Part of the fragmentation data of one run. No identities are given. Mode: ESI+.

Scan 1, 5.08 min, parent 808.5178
{"mz": 262.254, "int": 4} {"mz": 263.253, "int": 2} {"mz": 337.271, "int": 2} {"mz": 339.286, "int": 2}
{"mz": 528.510, "int": 2} {"mz": 530.520, "int": 3} {"mz": 546.521, "int": 6} {"mz": 547.532, "int": 2}
{"mz": 548.530, "int": 3} {"mz": 623.502, "int": 46} {"mz": 708.575, "int": 11} {"mz": 709.581, "int": 2}
{"mz": 710.584, "int": 30} {"mz": 726.586, "int": 4} {"mz": 728.594, "int": 9} {"mz": 808.523, "int": 100}

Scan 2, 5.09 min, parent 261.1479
{"mz": 98.974, "int": 100} {"mz": 99.978, "int": 30} {"mz": 139.999, "int": 35} {"mz": 140.983, "int": 11}
{"mz": 141.002, "int": 49} {"mz": 158.991, "int": 35} {"mz": 159.031, "int": 40} {"mz": 160.034, "int": 17}
{"mz": 201.054, "int": 42} {"mz": 243.127, "int": 21}

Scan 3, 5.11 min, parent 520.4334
{"mz": 88.113, "int": 56} {"mz": 89.069, "int": 2} {"mz": 102.125, "int": 5} {"mz": 129.099, "int": 8}
{"mz": 133.085, "int": 3} {"mz": 239.236, "int": 2} {"mz": 240.237, "int": 3} {"mz": 386.306, "int": 11}
{"mz": 502.341, "int": 2} {"mz": 502.391, "int": 3} {"mz": 503.285, "int": 8} {"mz": 503.316, "int": 19}
{"mz": 503.349, "int": 4} {"mz": 520.431, "int": 100}

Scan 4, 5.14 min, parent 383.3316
{"mz": 157.099, "int": 2} {"mz": 301.141, "int": 50} {"mz": 365.312, "int": 2} {"mz": 366.353, "int": 6}
{"mz": 383.331, "int": 100}

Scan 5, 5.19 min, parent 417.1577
{"mz": 57.075, "int": 1} {"mz": 59.071, "int": 2} {"mz": 85.103, "int": 1} {"mz": 129.054, "int": 6}
{"mz": 133.056, "int": 1} {"mz": 139.129, "int": 1} {"mz": 147.115, "int": 4} {"mz": 159.021, "int": 5}
{"mz": 162.953, "int": 3} {"mz": 223.062, "int": 3} {"mz": 229.006, "int": 5} {"mz": 255.197, "int": 3}
{"mz": 283.290, "int": 4} {"mz": 297.132, "int": 3} {"mz": 305.034, "int": 9} {"mz": 335.125, "int": 9}
{"mz": 335.172, "int": 11} {"mz": 357.240, "int": 6} {"mz": 357.252, "int": 6} {"mz": 361.115, "int": 4}
{"mz": 399.057, "int": 2} {"mz": 399.327, "int": 2} {"mz": 400.271, "int": 1} {"mz": 417.162, "int": 100}

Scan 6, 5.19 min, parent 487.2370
{"mz": 97.075, "int": 7} {"mz": 147.021, "int": 7} {"mz": 147.114, "int": 3} {"mz": 209.080, "int": 3}
{"mz": 229.000, "int": 5} {"mz": 301.145, "int": 4} {"mz": 320.911, "int": 4} {"mz": 417.154, "int": 100}
{"mz": 452.410, "int": 4} {"mz": 470.375, "int": 10} {"mz": 487.231, "int": 66}

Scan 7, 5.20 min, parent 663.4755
{"mz": 59.062, "int": 6} {"mz": 184.067, "int": 2} {"mz": 185.077, "int": 1} {"mz": 279.149, "int": 1}
{"mz": 384.378, "int": 4} {"mz": 385.393, "int": 5} {"mz": 413.254, "int": 1} {"mz": 495.245, "int": 1}
{"mz": 551.306, "int": 1} {"mz": 663.468, "int": 100}

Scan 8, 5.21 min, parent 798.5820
{"mz": 149.022, "int": 12} {"mz": 167.033, "int": 4} {"mz": 279.163, "int": 7} {"mz": 391.283, "int": 100}
{"mz": 414.268, "int": 5} {"mz": 739.478, "int": 8}

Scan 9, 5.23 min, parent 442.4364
{"mz": 59.063, "int": 55} {"mz": 88.115, "int": 4} {"mz": 151.157, "int": 2} {"mz": 361.378, "int": 4}
{"mz": 407.283, "int": 3} {"mz": 407.348, "int": 4} {"mz": 424.264, "int": 3} {"mz": 424.389, "int": 3}
{"mz": 425.350, "int": 11} {"mz": 425.392, "int": 7} {"mz": 425.410, "int": 11} {"mz": 425.439, "int": 3}
{"mz": 442.435, "int": 100}

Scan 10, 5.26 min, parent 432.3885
{"mz": 72.080, "int": 1} {"mz": 112.116, "int": 1} {"mz": 119.087, "int": 2} {"mz": 135.078, "int": 1}
{"mz": 344.296, "int": 12} {"mz": 358.307, "int": 1} {"mz": 361.327, "int": 3} {"mz": 415.211, "int": 5}
{"mz": 415.243, "int": 2} {"mz": 415.368, "int": 11} {"mz": 432.387, "int": 100}

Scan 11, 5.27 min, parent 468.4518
{"mz": 59.062, "int": 31} {"mz": 133.083, "int": 2} {"mz": 139.144, "int": 1} {"mz": 180.176, "int": 6}
{"mz": 195.123, "int": 2} {"mz": 283.175, "int": 22} {"mz": 419.381, "int": 2} {"mz": 432.417, "int": 2}
{"mz": 433.390, "int": 6} {"mz": 450.413, "int": 9} {"mz": 451.356, "int": 11} {"mz": 451.372, "int": 9}
{"mz": 451.406, "int": 3} {"mz": 451.421, "int": 11} {"mz": 451.470, "int": 4} {"mz": 468.452, "int": 100}

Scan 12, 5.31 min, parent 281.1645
{"mz": 121.027, "int": 4} {"mz": 122.030, "int": 4} {"mz": 123.031, "int": 3} {"mz": 149.023, "int": 56}
{"mz": 150.025, "int": 79} {"mz": 151.028, "int": 100} {"mz": 206.088, "int": 6} {"mz": 207.091, "int": 18}
{"mz": 281.165, "int": 21}

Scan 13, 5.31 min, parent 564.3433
{"mz": 203.138, "int": 1} {"mz": 217.155, "int": 4} {"mz": 219.172, "int": 30} {"mz": 260.163, "int": 15}
{"mz": 346.175, "int": 26} {"mz": 413.323, "int": 9} {"mz": 529.310, "int": 2} {"mz": 529.371, "int": 4}
{"mz": 529.405, "int": 2} {"mz": 546.447, "int": 3} {"mz": 546.517, "int": 2} {"mz": 546.915, "int": 2}
{"mz": 547.329, "int": 9} {"mz": 547.384, "int": 1} {"mz": 547.403, "int": 2} {"mz": 564.347, "int": 100}

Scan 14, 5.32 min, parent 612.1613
{"mz": 184.075, "int": 7} {"mz": 207.034, "int": 16} {"mz": 223.063, "int": 24} {"mz": 265.023, "int": 4}
{"mz": 267.002, "int": 8} {"mz": 281.049, "int": 89} {"mz": 297.083, "int": 57} {"mz": 299.059, "int": 5}
{"mz": 299.075, "int": 3} {"mz": 355.070, "int": 86} {"mz": 357.060, "int": 4} {"mz": 371.108, "int": 4}
{"mz": 373.080, "int": 12} {"mz": 415.042, "int": 3} {"mz": 487.046, "int": 8} {"mz": 577.115, "int": 3}
{"mz": 577.209, "int": 4} {"mz": 593.454, "int": 3} {"mz": 595.127, "int": 26} {"mz": 612.163, "int": 100}

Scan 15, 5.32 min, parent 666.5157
{"mz": 184.073, "int": 5} {"mz": 590.448, "int": 4} {"mz": 608.465, "int": 100} {"mz": 621.316, "int": 18}
{"mz": 666.513, "int": 21}

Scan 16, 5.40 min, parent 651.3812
{"mz": 57.072, "int": 2} {"mz": 159.078, "int": 18} {"mz": 163.112, "int": 3} {"mz": 175.014, "int": 6}
{"mz": 215.140, "int": 10} {"mz": 231.077, "int": 14} {"mz": 253.117, "int": 9} {"mz": 271.207, "int": 3}
{"mz": 521.398, "int": 6} {"mz": 521.427, "int": 3} {"mz": 539.258, "int": 18} {"mz": 595.322, "int": 67}
{"mz": 595.370, "int": 5} {"mz": 633.462, "int": 8} {"mz": 634.470, "int": 2} {"mz": 651.383, "int": 100}

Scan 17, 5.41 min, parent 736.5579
{"mz": 184.072, "int": 15} {"mz": 595.472, "int": 4} {"mz": 678.507, "int": 100}

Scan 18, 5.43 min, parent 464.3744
{"mz": 57.073, "int": 5} {"mz": 71.088, "int": 5} {"mz": 74.097, "int": 34} {"mz": 85.102, "int": 4}
{"mz": 141.171, "int": 2} {"mz": 149.025, "int": 12} {"mz": 165.036, "int": 3} {"mz": 165.097, "int": 9}
{"mz": 189.164, "int": 4} {"mz": 205.116, "int": 2} {"mz": 224.055, "int": 3} {"mz": 264.267, "int": 11}
{"mz": 289.180, "int": 11} {"mz": 307.192, "int": 4} {"mz": 339.351, "int": 5} {"mz": 342.017, "int": 3}
{"mz": 343.026, "int": 5} {"mz": 417.326, "int": 6} {"mz": 429.355, "int": 4} {"mz": 429.379, "int": 36}
{"mz": 431.082, "int": 8} {"mz": 446.365, "int": 4} {"mz": 447.135, "int": 9} {"mz": 447.316, "int": 2}
{"mz": 447.344, "int": 52} {"mz": 447.402, "int": 6} {"mz": 464.368, "int": 100}

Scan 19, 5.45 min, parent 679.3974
{"mz": 59.062, "int": 9} {"mz": 184.073, "int": 100} {"mz": 185.075, "int": 19} {"mz": 621.349, "int": 3}
{"mz": 677.344, "int": 3}

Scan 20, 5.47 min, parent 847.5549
{"mz": 184.072, "int": 2} {"mz": 219.172, "int": 3} {"mz": 394.180, "int": 2} {"mz": 394.203, "int": 2}
{"mz": 552.326, "int": 3} {"mz": 552.351, "int": 3} {"mz": 574.252, "int": 3} {"mz": 574.487, "int": 2}
{"mz": 606.262, "int": 3} {"mz": 612.334, "int": 4} {"mz": 612.380, "int": 2} {"mz": 625.503, "int": 2}
{"mz": 630.311, "int": 4} {"mz": 662.616, "int": 18} {"mz": 662.666, "int": 2} {"mz": 686.396, "int": 4}
{"mz": 750.580, "int": 2} {"mz": 760.573, "int": 7} {"mz": 767.610, "int": 2} {"mz": 770.512, "int": 15}
{"mz": 770.560, "int": 2} {"mz": 789.598, "int": 3} {"mz": 789.624, "int": 2} {"mz": 789.659, "int": 2}
{"mz": 830.520, "int": 14} {"mz": 830.538, "int": 3} {"mz": 830.560, "int": 8} {"mz": 847.562, "int": 100}

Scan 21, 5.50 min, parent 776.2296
{"mz": 207.030, "int": 1} {"mz": 221.087, "int": 1} {"mz": 223.062, "int": 4} {"mz": 266.998, "int": 4}
{"mz": 281.049, "int": 10} {"mz": 297.082, "int": 4} {"mz": 341.015, "int": 10} {"mz": 355.068, "int": 29}
{"mz": 371.101, "int": 28} {"mz": 389.106, "int": 1} {"mz": 389.124, "int": 1} {"mz": 415.037, "int": 2}
{"mz": 429.090, "int": 14} {"mz": 445.120, "int": 15} {"mz": 503.105, "int": 11} {"mz": 519.137, "int": 5}
{"mz": 741.195, "int": 14} {"mz": 776.231, "int": 100}

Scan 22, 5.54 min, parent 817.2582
{"mz": 59.062, "int": 7} {"mz": 163.116, "int": 3} {"mz": 179.108, "int": 9} {"mz": 184.068, "int": 1}
{"mz": 184.078, "int": 2} {"mz": 219.175, "int": 18} {"mz": 220.173, "int": 1} {"mz": 220.180, "int": 1}
{"mz": 233.190, "int": 1} {"mz": 318.176, "int": 1} {"mz": 346.197, "int": 2} {"mz": 470.222, "int": 2}
{"mz": 470.232, "int": 3} {"mz": 582.341, "int": 3} {"mz": 582.368, "int": 2} {"mz": 632.321, "int": 3}
{"mz": 655.597, "int": 1} {"mz": 674.518, "int": 5} {"mz": 688.387, "int": 3} {"mz": 744.443, "int": 4}
{"mz": 758.400, "int": 1} {"mz": 782.517, "int": 5} {"mz": 800.520, "int": 13} {"mz": 800.572, "int": 1}
{"mz": 806.479, "int": 1} {"mz": 806.525, "int": 6} {"mz": 814.653, "int": 4} {"mz": 817.261, "int": 100}

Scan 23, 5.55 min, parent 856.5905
{"mz": 59.062, "int": 2} {"mz": 71.061, "int": 3} {"mz": 184.071, "int": 4} {"mz": 207.998, "int": 5}
{"mz": 393.289, "int": 1} {"mz": 448.368, "int": 2} {"mz": 486.204, "int": 1} {"mz": 577.501, "int": 2}
{"mz": 577.526, "int": 1} {"mz": 578.537, "int": 2} {"mz": 579.525, "int": 7} {"mz": 579.547, "int": 2}
{"mz": 649.500, "int": 2} {"mz": 649.524, "int": 4} {"mz": 653.562, "int": 1} {"mz": 671.505, "int": 22}
{"mz": 697.623, "int": 1} {"mz": 714.414, "int": 2} {"mz": 769.473, "int": 4} {"mz": 769.498, "int": 2}
{"mz": 776.622, "int": 2} {"mz": 821.623, "int": 1} {"mz": 822.467, "int": 6} {"mz": 853.774, "int": 1}
{"mz": 853.818, "int": 1} {"mz": 853.880, "int": 3} {"mz": 856.593, "int": 100}

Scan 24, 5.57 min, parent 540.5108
{"mz": 59.062, "int": 15} {"mz": 85.037, "int": 2} {"mz": 235.145, "int": 4} {"mz": 261.109, "int": 6}
{"mz": 262.109, "int": 1} {"mz": 289.295, "int": 4} {"mz": 523.437, "int": 6} {"mz": 523.509, "int": 6}
{"mz": 540.513, "int": 100}

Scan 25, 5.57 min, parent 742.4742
{"mz": 162.957, "int": 2} {"mz": 184.071, "int": 13} {"mz": 205.085, "int": 1} {"mz": 279.160, "int": 4}
{"mz": 287.239, "int": 2} {"mz": 289.177, "int": 2} {"mz": 341.305, "int": 4} {"mz": 352.355, "int": 6}
{"mz": 353.277, "int": 3} {"mz": 355.291, "int": 2} {"mz": 404.251, "int": 3} {"mz": 421.265, "int": 1}
{"mz": 447.349, "int": 11} {"mz": 559.483, "int": 3} {"mz": 599.505, "int": 39} {"mz": 601.479, "int": 2}
{"mz": 601.510, "int": 6} {"mz": 601.530, "int": 5} {"mz": 627.538, "int": 41} {"mz": 683.400, "int": 20}
{"mz": 683.471, "int": 10} {"mz": 724.565, "int": 4} {"mz": 725.436, "int": 2} {"mz": 725.496, "int": 9}
{"mz": 725.517, "int": 15} {"mz": 740.091, "int": 3} {"mz": 740.201, "int": 1} {"mz": 742.479, "int": 100}

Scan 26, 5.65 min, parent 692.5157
{"mz": 184.073, "int": 19} {"mz": 301.140, "int": 3} {"mz": 413.263, "int": 6} {"mz": 414.270, "int": 7}
{"mz": 549.487, "int": 68} {"mz": 577.518, "int": 7} {"mz": 675.493, "int": 5} {"mz": 692.523, "int": 100}

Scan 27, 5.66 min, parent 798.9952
{"mz": 113.126, "int": 4} {"mz": 149.022, "int": 12} {"mz": 167.035, "int": 4} {"mz": 264.269, "int": 3}
{"mz": 327.282, "int": 9} {"mz": 391.286, "int": 60} {"mz": 391.312, "int": 3} {"mz": 392.291, "int": 15}
{"mz": 489.362, "int": 4} {"mz": 600.584, "int": 6} {"mz": 613.522, "int": 100} {"mz": 614.520, "int": 39}
{"mz": 615.533, "int": 4} {"mz": 618.584, "int": 14} {"mz": 672.508, "int": 5} {"mz": 739.500, "int": 6}
{"mz": 741.552, "int": 7} {"mz": 745.587, "int": 4} {"mz": 763.608, "int": 7} {"mz": 780.616, "int": 6}
{"mz": 780.650, "int": 10}

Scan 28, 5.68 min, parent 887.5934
{"mz": 103.087, "int": 5} {"mz": 104.071, "int": 8} {"mz": 627.533, "int": 80} {"mz": 701.541, "int": 5}
{"mz": 701.570, "int": 5} {"mz": 702.551, "int": 100} {"mz": 804.536, "int": 3} {"mz": 807.628, "int": 4}

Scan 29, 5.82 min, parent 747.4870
{"mz": 184.073, "int": 65} {"mz": 185.075, "int": 11} {"mz": 308.302, "int": 6} {"mz": 309.299, "int": 9}
{"mz": 310.300, "int": 6} {"mz": 326.312, "int": 2} {"mz": 339.290, "int": 5} {"mz": 340.290, "int": 9}
{"mz": 562.520, "int": 7} {"mz": 566.555, "int": 2} {"mz": 567.562, "int": 4} {"mz": 575.510, "int": 2}
{"mz": 576.510, "int": 15} {"mz": 585.568, "int": 4} {"mz": 604.519, "int": 3} {"mz": 604.548, "int": 6}
{"mz": 606.475, "int": 2} {"mz": 606.558, "int": 7} {"mz": 621.486, "int": 18} {"mz": 689.556, "int": 4}
{"mz": 729.563, "int": 7} {"mz": 729.590, "int": 3} {"mz": 730.499, "int": 2} {"mz": 730.558, "int": 13}
{"mz": 730.597, "int": 5} {"mz": 747.485, "int": 100}

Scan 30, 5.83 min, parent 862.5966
{"mz": 520.509, "int": 7} {"mz": 677.551, "int": 100} {"mz": 804.556, "int": 16} {"mz": 844.613, "int": 10}

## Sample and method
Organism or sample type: Mus musculus
This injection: strain: C57BL/6; material: sciatic nerve; time: 24 weeks of age; treatment: high-fat diet plus streptozotocin, diet reversed to control
Study: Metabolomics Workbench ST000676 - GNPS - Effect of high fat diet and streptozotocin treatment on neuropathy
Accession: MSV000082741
